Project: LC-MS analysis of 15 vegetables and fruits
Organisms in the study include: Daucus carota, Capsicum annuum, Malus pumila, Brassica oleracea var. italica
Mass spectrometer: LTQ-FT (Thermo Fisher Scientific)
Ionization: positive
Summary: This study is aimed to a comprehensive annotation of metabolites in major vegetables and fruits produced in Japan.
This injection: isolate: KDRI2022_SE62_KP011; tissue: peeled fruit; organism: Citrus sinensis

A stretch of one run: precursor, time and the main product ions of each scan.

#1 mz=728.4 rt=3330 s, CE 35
strong (>30%): 615.4 700.5 701.6 710.4
medium (5-30%): 282.1 339.3 356.3 484.3 502.3 503.3 597.4 613.3 616.4 631.3 632.5 692.5 711.5
weak (<5%): 264.1 474.3 565.5 587.3 599.4 614.5 682.3 683.4 684.5

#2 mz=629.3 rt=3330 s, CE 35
strong (>30%): 237.3 613.1
medium (5-30%): 238.2 239.2 375.0 376.1 377.1 394.3 486.2 487.3 569.2 595.3
weak (<5%): 333.1 485.2 594.7

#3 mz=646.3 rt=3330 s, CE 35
strong (>30%): 491.2 543.4 610.5 628.0 629.2
medium (5-30%): 195.1 196.0 310.1 349.5 381.3 382.9 384.3 393.2 395.8 410.4 411.1 430.5 433.1 442.4 456.1 469.2 474.0 481.6 483.9 502.6 534.1 547.6 563.9 584.3 586.3 606.4 611.1 619.3 623.0 644.7
weak (<5%): 444.4

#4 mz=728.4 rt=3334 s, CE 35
strong (>30%): 615.4 700.4 710.4
medium (5-30%): 282.2 502.2 613.3 631.5 692.5
weak (<5%): 339.2 356.2 474.4 565.4 587.4 597.3 599.4 682.4 684.5

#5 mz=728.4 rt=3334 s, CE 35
strong (>30%): 615.4 700.4 701.5 710.4 711.4
medium (5-30%): 282.2 474.3 502.3 503.3 599.5 613.3 614.5 616.4 631.3 692.4
weak (<5%): 264.2 339.3 356.2 484.4 587.4 597.4 632.4 682.6 683.7

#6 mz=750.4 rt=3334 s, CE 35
strong (>30%): 722.5 732.4
medium (5-30%): 609.3 704.5 720.4 721.8 723.5 733.5
weak (<5%): 637.4

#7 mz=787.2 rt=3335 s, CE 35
strong (>30%): 728.5 756.4
medium (5-30%): 230.3 303.3 305.0 323.2 329.2 369.2 392.4 411.0 432.3 447.3 464.6 479.0 489.3 521.3 605.0 608.0 625.2 691.4 720.4 721.2 727.8 729.3 730.7 743.7 749.8 751.2 752.2 753.6 754.5 755.6 757.4 767.7 768.7 769.4

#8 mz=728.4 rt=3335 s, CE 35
strong (>30%): 701.4 711.4
medium (5-30%): 282.1 502.3 503.3 614.5 615.6 616.3 617.4 632.4 693.3 702.5 712.5
weak (<5%): 283.2 356.2 504.4 588.4 598.4 600.4 685.4

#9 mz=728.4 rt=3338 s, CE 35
strong (>30%): 615.4 700.5 710.4
medium (5-30%): 282.2 502.3 599.3 613.3 631.4 692.5
weak (<5%): 264.2 356.2 474.5 484.2 587.4 597.5 682.4

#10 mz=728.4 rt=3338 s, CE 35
strong (>30%): 615.4 700.5 701.5 710.4
medium (5-30%): 282.2 356.3 502.2 503.3 587.5 613.3 616.3 631.3 632.4 692.4 711.4
weak (<5%): 264.1 339.3 474.4 484.3 565.4 599.3 614.5 682.5 683.5 684.5

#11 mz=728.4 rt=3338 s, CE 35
strong (>30%): 701.4 711.4
medium (5-30%): 282.2 502.4 503.3 615.4 616.3 617.4 632.3 702.5 712.5
weak (<5%): 283.2 485.3 588.4 598.2 614.4 685.5

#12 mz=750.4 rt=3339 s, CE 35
strong (>30%): 722.5 732.5
medium (5-30%): 609.4 704.4 720.5 721.7 723.5 733.5
weak (<5%): 692.5

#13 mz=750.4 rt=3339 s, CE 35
strong (>30%): 722.5 732.4 733.5
medium (5-30%): 609.4 704.5 720.5 721.6 723.5
weak (<5%): 637.4 692.4 724.5 734.6

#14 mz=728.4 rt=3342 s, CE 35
strong (>30%): 701.4 711.4
medium (5-30%): 282.1 283.1 502.2 503.3 615.5 616.4 617.4 632.4 693.4 702.6 712.5
weak (<5%): 475.5 504.3 598.4 613.8 614.5 685.4

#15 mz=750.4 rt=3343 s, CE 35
strong (>30%): 722.5 732.5
medium (5-30%): 609.4 704.4 720.5 721.8 723.6 733.5
weak (<5%): 637.4 692.5

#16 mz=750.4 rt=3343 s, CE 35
strong (>30%): 722.5 732.4 733.5
medium (5-30%): 609.4 704.6 720.4 721.6 723.5
weak (<5%): 637.5 734.5

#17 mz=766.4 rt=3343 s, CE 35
strong (>30%): 738.5 748.4
medium (5-30%): 653.5 736.4 737.7 739.4 749.4
weak (<5%): 722.4

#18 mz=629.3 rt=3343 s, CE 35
strong (>30%): 237.1 375.0 567.2 593.2 610.7 611.4
medium (5-30%): 280.9 321.1 331.1 383.9 392.9 448.8 461.0 485.2 506.8 601.3
weak (<5%): 193.0 201.1 291.5 427.2 467.0 569.4

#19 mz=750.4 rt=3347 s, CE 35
strong (>30%): 722.5 732.5 733.4
medium (5-30%): 609.4 704.5 720.5 721.6 723.5 734.4
weak (<5%): 637.4 692.5 705.5 724.5

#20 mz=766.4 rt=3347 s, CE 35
strong (>30%): 738.4 748.4
medium (5-30%): 653.4 736.4 739.5 749.4
weak (<5%): 720.5

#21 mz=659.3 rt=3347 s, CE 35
strong (>30%): 375.3 391.2 393.3 411.2 419.3 437.3 515.2 555.3 581.3 599.2 613.3
medium (5-30%): 215.0 305.3 333.3 349.2 351.1 363.2 365.2 369.2 373.3 377.2 383.4 395.3 401.4 409.2 455.3 471.3 497.4 519.3 537.3 545.2 553.3 563.1 615.1 623.3 641.4

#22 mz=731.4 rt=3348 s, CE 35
strong (>30%): 702.4 712.4
medium (5-30%): 503.3 504.3 615.4 616.5 617.4 618.5 633.4 694.4 703.6 713.5
weak (<5%): 282.2 283.3 357.3 476.4 502.3 599.4 601.5 684.4 685.5 686.5

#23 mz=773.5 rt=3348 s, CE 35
strong (>30%): 753.6
medium (5-30%): 330.0 743.4 753.0
weak (<5%): 746.4

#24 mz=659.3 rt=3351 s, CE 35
strong (>30%): 391.2 393.3 411.2 419.4 437.2 515.2 555.3 581.2 599.3 613.2
medium (5-30%): 215.1 231.0 289.1 323.1 349.3 351.2 363.2 369.2 375.3 377.3 395.2 401.2 409.3 455.1 471.1 473.2 497.1 525.4 535.1 537.4 553.3 563.4 595.4 615.3 623.2 641.0

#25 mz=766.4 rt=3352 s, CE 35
strong (>30%): 738.5 748.4
medium (5-30%): 653.4 736.4 737.5 739.5 749.5
weak (<5%): 625.4 722.4

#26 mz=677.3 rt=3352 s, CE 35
strong (>30%): 369.4 411.2 555.3 631.3 659.3
medium (5-30%): 341.2 345.3 351.3 383.7 384.3 391.2 393.2 413.4 419.2 429.2 437.1 455.2 485.3 491.5 501.2 515.3 537.5 553.2 563.3 581.1 599.3 613.1 615.2 617.2 632.9 641.3
weak (<5%): 251.2 323.2 337.1 395.2 573.1

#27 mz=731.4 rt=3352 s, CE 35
strong (>30%): 617.4 702.5 703.5 712.4
medium (5-30%): 282.3 502.3 503.3 504.3 615.4 616.4 618.4 632.3 633.4 694.3 701.9 711.8 713.5
weak (<5%): 283.1 284.0 476.3 505.4 589.3 614.4 684.5 685.5 695.4

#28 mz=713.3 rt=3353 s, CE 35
strong (>30%): 685.4
medium (5-30%): 381.2 398.4 528.3 566.3 585.4 616.4 642.4 668.4 695.3
weak (<5%): 212.1 474.4 500.4 669.4

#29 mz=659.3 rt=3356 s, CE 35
strong (>30%): 393.2 411.3 419.3 437.3 515.2 555.2 581.2 599.2 613.3 641.1
medium (5-30%): 231.1 269.2 283.1 321.2 331.3 333.1 349.3 351.2 363.2 367.2 375.3 377.1 391.2 395.2 401.2 409.2 455.3 471.2 483.3 535.3 537.2 553.4 563.3 595.1 615.3 623.3

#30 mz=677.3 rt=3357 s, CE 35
strong (>30%): 341.2 369.3 411.3 555.3 631.0 659.2
medium (5-30%): 269.0 321.3 349.3 351.1 367.0 383.7 391.1 392.1 393.3 395.4 409.6 413.2 419.2 429.2 437.2 455.1 473.4 477.2 497.0 515.0 537.4 551.2 563.3 573.1 580.8 599.4 615.5 617.3 631.9 641.2

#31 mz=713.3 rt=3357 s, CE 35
strong (>30%): 685.5
medium (5-30%): 381.2 398.3 474.3 528.4 566.3 616.3 642.3 695.3
weak (<5%): 212.1 500.2 585.4 668.4 669.5

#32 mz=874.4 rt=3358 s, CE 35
strong (>30%): 551.6 564.6 581.1 599.0 640.9 659.2 676.7 677.4 686.5 756.0 837.7 855.7 856.4
medium (5-30%): 294.9 363.2 443.3 454.7 456.2 511.5 515.2 552.9 555.3 560.4 563.4 595.4 597.4 615.5 617.4 656.0 711.5 773.6 785.5 814.9 820.8 843.3 857.5

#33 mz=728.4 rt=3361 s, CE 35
strong (>30%): 615.3 700.4 710.4
medium (5-30%): 282.1 474.3 502.2 599.4 613.4 631.4
weak (<5%): 356.3 565.3 587.4 597.3 682.4 692.5

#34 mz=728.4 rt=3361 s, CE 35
strong (>30%): 615.4 700.4 701.5 710.4
medium (5-30%): 282.1 339.3 356.2 474.4 484.2 502.3 503.3 597.3 599.5 613.4 616.3 631.3 692.5 711.5
weak (<5%): 264.1 565.5 587.3 614.6 632.4 682.6 684.5

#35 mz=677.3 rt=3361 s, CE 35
strong (>30%): 369.2 393.3 411.2 437.3 455.2 599.2 617.2 631.2 658.6 659.4
medium (5-30%): 335.2 341.3 351.3 357.4 377.4 379.5 384.0 391.4 413.3 419.2 429.3 471.3 479.0 533.2 535.5 537.2 553.2 555.3 571.3 573.1 581.0 615.8 633.5 643.0 647.7 667.8

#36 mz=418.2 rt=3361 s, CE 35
strong (>30%): 135.0 152.0 248.9
medium (5-30%): 230.9 284.1 355.2 365.1 383.2 389.2 400.4 401.3 404.1
weak (<5%): 307.0 337.3 343.5 381.9 399.7

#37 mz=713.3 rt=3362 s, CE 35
strong (>30%): 685.5 695.3
medium (5-30%): 381.3 398.2 474.3 528.3 566.4 616.3 642.3 668.4
weak (<5%): 212.1 500.2 585.3 669.5

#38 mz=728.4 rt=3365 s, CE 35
strong (>30%): 615.3 700.4 710.5
medium (5-30%): 282.2 356.3 502.3 597.4 613.3 631.4 692.4
weak (<5%): 339.2 419.3 474.3 484.4 587.3 599.4 682.5 684.4

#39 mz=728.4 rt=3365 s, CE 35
strong (>30%): 615.4 700.5 701.5 710.4
medium (5-30%): 282.2 356.2 502.3 503.4 565.4 599.5 613.3 614.5 616.3 631.4 683.4 711.4
weak (<5%): 264.1 339.3 474.4 484.3 597.4 682.4 684.4 692.4

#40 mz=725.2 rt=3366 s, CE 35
strong (>30%): 419.2
weak (<5%): 389.3 404.2
